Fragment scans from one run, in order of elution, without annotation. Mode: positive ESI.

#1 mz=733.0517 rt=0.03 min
115.036 (9.8);
131.001 (16.3);
149.010 (6.1);
377.019 (6.6);
602.017 (3.9);
622.025 (28.8);
623.033 (13.5);
644.010 (100.0);
645.002 (11.2)

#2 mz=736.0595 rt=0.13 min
112.990 (3.8);
115.036 (6.3);
131.001 (8.6);
134.998 (3.4);
149.011 (3.7);
377.011 (6.8);
602.021 (3.0);
622.027 (25.9);
623.039 (3.6);
644.012 (100.0);
645.009 (18.6)

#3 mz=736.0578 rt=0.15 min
115.036 (13.5);
131.000 (17.8);
149.010 (10.2);
223.049 (4.3);
377.019 (10.4);
602.027 (5.9);
622.030 (36.8);
623.033 (8.2);
644.011 (100.0);
645.012 (20.8)

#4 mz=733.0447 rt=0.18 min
112.990 (4.6);
115.037 (6.7);
131.000 (23.1);
149.012 (6.2);
377.013 (6.7);
622.026 (31.9);
623.022 (8.0);
644.009 (100.0);
645.007 (9.6)

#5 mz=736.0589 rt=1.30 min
115.037 (8.8);
131.001 (9.9);
149.009 (5.6);
377.013 (10.6);
602.020 (6.8);
622.030 (22.0);
644.011 (100.0);
645.012 (15.2)

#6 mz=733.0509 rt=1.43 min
115.037 (7.1);
131.003 (7.0);
149.012 (3.3);
377.012 (8.7);
622.032 (31.0);
644.011 (100.0);
645.015 (13.0);
646.008 (4.4)

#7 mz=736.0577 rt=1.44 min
115.038 (7.6);
131.001 (16.2);
149.011 (6.1);
377.017 (10.2);
622.025 (29.8);
623.032 (4.3);
644.010 (100.0);
645.011 (10.9)

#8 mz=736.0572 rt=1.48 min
115.036 (16.0);
131.002 (11.7);
149.012 (4.9);
377.015 (17.8);
602.025 (6.8);
622.027 (27.2);
623.031 (9.1);
644.011 (100.0);
645.015 (17.2)

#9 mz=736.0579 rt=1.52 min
115.036 (10.2);
131.000 (12.7);
149.012 (3.6);
359.046 (3.6);
377.015 (13.4);
386.018 (3.3);
602.015 (4.8);
622.029 (27.6);
644.012 (100.0);
645.013 (17.4);
646.016 (5.3)

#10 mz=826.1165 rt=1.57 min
188.070 (34.0);
189.073 (3.8);
203.052 (12.2);
205.097 (14.7);
622.029 (100.0);
623.034 (14.1);
644.010 (5.4)

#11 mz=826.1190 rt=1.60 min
188.070 (26.8);
189.074 (5.3);
203.054 (11.8);
205.096 (11.4);
622.029 (100.0);
623.032 (15.4);
644.012 (3.3)

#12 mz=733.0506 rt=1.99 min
115.036 (5.7);
131.001 (8.8);
149.013 (4.0);
377.020 (5.8);
622.026 (24.2);
623.025 (4.1);
644.010 (100.0);
645.016 (9.2)

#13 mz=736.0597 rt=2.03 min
115.036 (11.5);
131.003 (8.1);
149.011 (7.9);
377.017 (7.8);
622.031 (23.8);
623.032 (7.9);
644.009 (100.0);
645.017 (8.6);
646.017 (3.5)

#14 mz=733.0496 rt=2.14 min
115.037 (19.3);
131.001 (15.6);
149.011 (9.9);
377.020 (11.8);
602.014 (4.9);
622.033 (40.1);
644.012 (100.0);
645.012 (7.1)

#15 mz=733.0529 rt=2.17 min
98.977 (4.6);
115.035 (12.0);
131.003 (12.6);
149.011 (8.9);
377.015 (11.6);
622.030 (29.7);
623.041 (6.3);
644.011 (100.0);
645.016 (10.4)

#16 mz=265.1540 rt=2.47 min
70.068 (7.9);
117.032 (21.7);
131.001 (22.2);
134.036 (9.5);
134.995 (4.7);
145.028 (100.0);
146.033 (5.8);
149.013 (8.6);
149.060 (15.8);
162.032 (4.1);
163.038 (8.5);
177.005 (4.3);
177.053 (89.4);
178.060 (11.4)

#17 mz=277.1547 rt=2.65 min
87.045 (11.8);
128.048 (7.8);
132.043 (100.0);
133.046 (7.4);
146.060 (67.5);
147.061 (5.3);
185.015 (6.8);
185.107 (12.6);
190.085 (87.3);
191.092 (5.9);
218.081 (94.5);
219.081 (10.0);
231.109 (6.5);
277.153 (7.7)

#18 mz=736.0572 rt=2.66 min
115.036 (11.0);
131.001 (21.4);
134.999 (4.5);
149.013 (6.5);
376.725 (4.3);
377.016 (13.6);
602.011 (4.5);
622.030 (23.1);
623.023 (8.2);
624.035 (4.5);
644.010 (100.0);
645.009 (10.8)

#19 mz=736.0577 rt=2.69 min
115.036 (14.0);
131.002 (19.9);
149.011 (5.6);
377.014 (13.0);
622.025 (33.1);
623.039 (5.4);
644.011 (100.0);
645.013 (15.2);
646.022 (3.9)

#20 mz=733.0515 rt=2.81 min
131.001 (13.7);
149.015 (7.3);
377.021 (9.9);
602.026 (4.5);
622.027 (43.9);
623.038 (4.9);
644.011 (100.0);
645.017 (12.5)

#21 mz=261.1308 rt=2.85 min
112.990 (10.6);
131.002 (100.0);
140.992 (4.6);
149.011 (35.4);
164.982 (5.3);
167.024 (9.4);
261.132 (17.2)

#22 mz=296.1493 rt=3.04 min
133.027 (17.2);
161.022 (27.3);
162.026 (3.4);
193.048 (37.6);
194.051 (3.4);
222.051 (7.9);
237.075 (100.0);
238.079 (12.6)

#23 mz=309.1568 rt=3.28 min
104.107 (5.1);
129.026 (35.1);
146.035 (5.5);
151.038 (25.3);
153.054 (3.6);
169.050 (6.3);
173.051 (24.8);
181.049 (70.4);
182.053 (9.3);
188.047 (3.8);
220.037 (3.8);
225.075 (79.3);
226.080 (7.3);
231.065 (31.2);
232.069 (4.2);
242.058 (6.8);
260.067 (15.9);
274.049 (5.1);
275.055 (5.1);
275.091 (100.0);
276.095 (14.6);
280.122 (7.2)

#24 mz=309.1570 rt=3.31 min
104.107 (5.8);
129.026 (46.5);
146.035 (7.0);
151.039 (25.5);
153.053 (3.9);
168.049 (3.2);
169.050 (7.2);
173.052 (20.9);
181.049 (75.0);
182.052 (8.1);
188.047 (4.2);
214.063 (4.1);
220.037 (3.3);
225.075 (79.2);
226.079 (10.4);
231.065 (33.0);
232.068 (5.6);
242.056 (9.0);
259.060 (3.3);
260.068 (18.2);
263.071 (4.4);
274.047 (3.9);
275.057 (3.9);
275.091 (100.0);
276.094 (15.7);
280.122 (7.3)

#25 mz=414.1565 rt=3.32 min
99.044 (6.4);
129.068 (3.1);
149.095 (7.6);
173.098 (3.7);
191.106 (3.5);
235.132 (24.7);
236.135 (3.5);
275.126 (100.0);
276.129 (12.7);
280.194 (3.8);
355.085 (4.7);
414.155 (47.8)

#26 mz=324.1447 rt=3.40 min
130.097 (3.4);
133.027 (4.2);
137.058 (5.6);
150.032 (10.0);
158.092 (3.2);
165.053 (16.0);
175.119 (11.1);
183.112 (3.3);
193.050 (100.0);
194.053 (16.4);
237.073 (4.0);
265.069 (5.6);
288.200 (3.4);
324.143 (9.2)

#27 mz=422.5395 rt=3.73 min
131.001 (100.0);
136.074 (13.9);
141.100 (15.9);
145.027 (14.9);
149.011 (56.4);
247.045 (18.8);
374.143 (11.0);
393.984 (13.2);
420.195 (15.8)

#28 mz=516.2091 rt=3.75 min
135.044 (18.7);
136.061 (2.8);
136.082 (2.0);
148.061 (49.9);
149.065 (2.5);
160.062 (7.2);
202.108 (14.5);
203.111 (3.8);
220.119 (62.0);
221.123 (3.9);
279.084 (2.5);
453.219 (2.0);
516.208 (100.0)

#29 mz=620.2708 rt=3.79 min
125.991 (4.4);
274.933 (3.4);
287.948 (4.0);
289.944 (5.6);
290.927 (5.9);
291.940 (3.5);
331.952 (8.0);
333.949 (3.7);
349.969 (3.5);
351.960 (9.4);
353.954 (5.3);
373.963 (3.2);
381.133 (3.5);
393.972 (22.9);
395.967 (3.6);
413.976 (12.7);
415.973 (12.1);
455.987 (19.4);
457.984 (6.7);
475.994 (21.4);
477.989 (41.2);
478.989 (4.0);
494.006 (3.2);
540.006 (100.0);
541.009 (13.0);
558.017 (30.7);
559.021 (3.4)

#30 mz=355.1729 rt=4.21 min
84.080 (4.6);
86.095 (4.0);
102.091 (5.7);
131.004 (4.2);
143.094 (6.1);
158.999 (5.2);
159.066 (12.0);
199.182 (4.3);
202.107 (7.7);
216.121 (9.9);
222.081 (4.0);
317.068 (5.6);
355.173 (100.0)

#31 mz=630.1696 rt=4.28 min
85.028 (7.9);
129.054 (5.0);
153.018 (22.8);
154.021 (3.8);
177.054 (10.4);
195.029 (4.8);
201.008 (4.4);
252.047 (4.5);
263.053 (3.4);
303.086 (100.0);
304.092 (16.6);
305.087 (5.0);
325.069 (28.7);
326.074 (3.6);
327.079 (3.8);
331.099 (72.3);
332.103 (10.1);
337.052 (10.4);
341.034 (12.4);
342.033 (4.1);
345.095 (4.1);
359.046 (9.0);
377.054 (11.1);
395.064 (4.4);
401.062 (5.2);
419.069 (4.6);
465.144 (3.9);
476.113 (17.0);
483.110 (39.6);
484.116 (3.1);
487.118 (12.3);
503.088 (9.1);
521.104 (3.6)

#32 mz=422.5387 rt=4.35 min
131.001 (100.0);
149.012 (43.5);
270.475 (9.4);
298.489 (10.1);
365.107 (10.0);
376.519 (12.3)

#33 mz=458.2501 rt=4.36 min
86.100 (5.0);
104.107 (8.7);
140.068 (8.2);
147.043 (4.9);
184.074 (51.7);
207.070 (5.2);
211.094 (7.5);
251.092 (100.0);
252.096 (11.8);
255.066 (69.9);
256.073 (7.2);
301.071 (18.7);
381.129 (9.0);
394.198 (7.8);
426.225 (7.6)

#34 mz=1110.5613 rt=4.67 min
1095.046 (4.2);
1110.564 (100.0)

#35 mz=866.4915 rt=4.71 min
617.178 (6.8);
863.439 (4.3);
866.491 (100.0)

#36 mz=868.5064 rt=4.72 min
868.506 (100.0)

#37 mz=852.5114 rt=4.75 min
850.495 (2.4);
852.511 (100.0)

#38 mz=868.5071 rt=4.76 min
207.063 (0.6);
831.949 (0.6);
868.507 (100.0)

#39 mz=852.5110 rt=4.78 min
850.495 (0.7);
852.511 (100.0)

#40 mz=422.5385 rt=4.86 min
112.989 (44.5);
131.000 (100.0);
149.009 (59.7);
167.022 (13.1)

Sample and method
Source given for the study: food metagenome
MS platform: maXis
Preparation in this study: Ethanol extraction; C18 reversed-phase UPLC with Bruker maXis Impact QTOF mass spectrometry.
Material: food
Extract: ethanol
Method: C18 RP-UPLC, Bruker maXis Impact QTOF
Title: ONR - Human Diet - QTOF
Tags: food
